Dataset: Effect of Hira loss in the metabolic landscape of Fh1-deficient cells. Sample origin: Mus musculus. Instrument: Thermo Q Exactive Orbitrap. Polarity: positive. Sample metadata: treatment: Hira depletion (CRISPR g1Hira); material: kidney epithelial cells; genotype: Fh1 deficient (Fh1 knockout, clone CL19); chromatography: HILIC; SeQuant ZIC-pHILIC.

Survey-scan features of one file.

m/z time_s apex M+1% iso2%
409.176 482 6.1e5 34 -
401.194 482 3.6e5 - -
428.275 482 3.3e5 - -
377.140 482 3.2e5 - -
188.092 482 2.7e5 - -
170.081 482 2.5e5 - -
90.091 483 2.0e6 - -
141.113 483 6.0e5 - -
117.066 483 5.4e5 - -
276.196 483 5.4e5 29 -
246.181 483 2.5e5 - -
348.028 483 2.0e5 - -
285.181 483 2.0e5 - -
100.112 484 3.2e5 - -
185.092 484 3.1e5 - -
180.102 484 3.0e5 - -
188.175 484 2.8e5 - -
200.173 484 2.3e5 - -
370.233 485 3.6e5 - -
336.180 485 3.6e5 - -
101.060 485 2.4e5 - -
221.138 485 2.3e5 - -
206.140 485 2.2e5 - -
162.112 487 9.3e5 - -
116.070 487 7.7e5 - -
212.078 487 6.7e5 - -
440.205 487 3.9e5 - -
96.064 487 2.8e5 - -
240.123 487 2.0e5 - -
365.206 488 6.2e5 - -
344.034 488 4.8e5 - -
230.113 488 4.3e5 - -
226.107 488 4.3e5 - -
212.120 488 3.2e5 - -
177.054 488 3.0e5 - -
129.102 488 2.9e5 - -
331.201 488 2.4e5 - -
205.109 488 2.0e5 - -
224.127 488 2.0e5 - -
98.983 489 5.2e5 - -
414.259 489 4.3e5 - -
136.062 489 3.1e5 - -
317.170 489 3.0e5 - -
205.037 489 2.7e5 - -
271.165 489 2.4e5 - -
758.219 489 2.3e5 - -
190.050 489 2.1e5 - -
243.137 490 3.5e5 - -
218.102 490 2.9e5 - -
89.071 490 2.7e5 - -
300.201 490 2.5e5 - -
240.134 490 2.1e5 - -
358.050 490 2.1e5 - -
90.055 491 2.3e6 - -
79.021 491 2.2e6 - -
102.128 491 7.2e5 - -
142.086 491 5.6e5 - -
231.124 491 4.7e5 - -
405.172 491 3.7e5 - -
301.142 491 3.4e5 - -
232.117 491 3.4e5 - -
299.160 491 3.2e5 - -
165.102 491 2.9e5 - -
174.992 491 2.8e5 - -
155.081 491 2.5e5 - -
212.013 491 2.0e5 - -
171.096 491 2.0e5 - -
172.110 491 2.0e5 - -
171.149 494 9.3e5 - -
487.283 495 2.9e5 - -
186.087 495 2.2e5 - -
317.154 495 2.1e5 - -
326.159 495 2.0e5 - -
318.155 495 2.0e5 - -
212.081 496 1.2e6 - -
383.203 496 5.0e5 - -
244.118 496 4.8e5 - -
582.200 496 4.1e5 - -
183.101 496 2.0e5 - -
246.133 497 3.0e5 - -
458.215 497 2.5e5 - -
200.172 497 2.2e5 - -
343.186 497 2.1e5 - -
126.091 497 2.0e5 - -
446.168 498 9.3e5 - -
212.075 498 4.2e5 - -
136.062 498 3.5e5 - -
198.113 498 3.2e5 - -
299.161 498 2.9e5 - -
128.082 498 2.9e5 - -
147.076 498 2.7e5 - -
145.097 498 2.6e5 - -
415.185 498 2.6e5 - -
126.074 498 2.5e5 - -
212.066 498 2.4e5 - -
162.112 498 2.3e5 - -
170.117 498 2.0e5 - -
88.076 499 1.8e6 - -
328.011 499 1.3e6 - -
187.107 499 1.2e6 - -
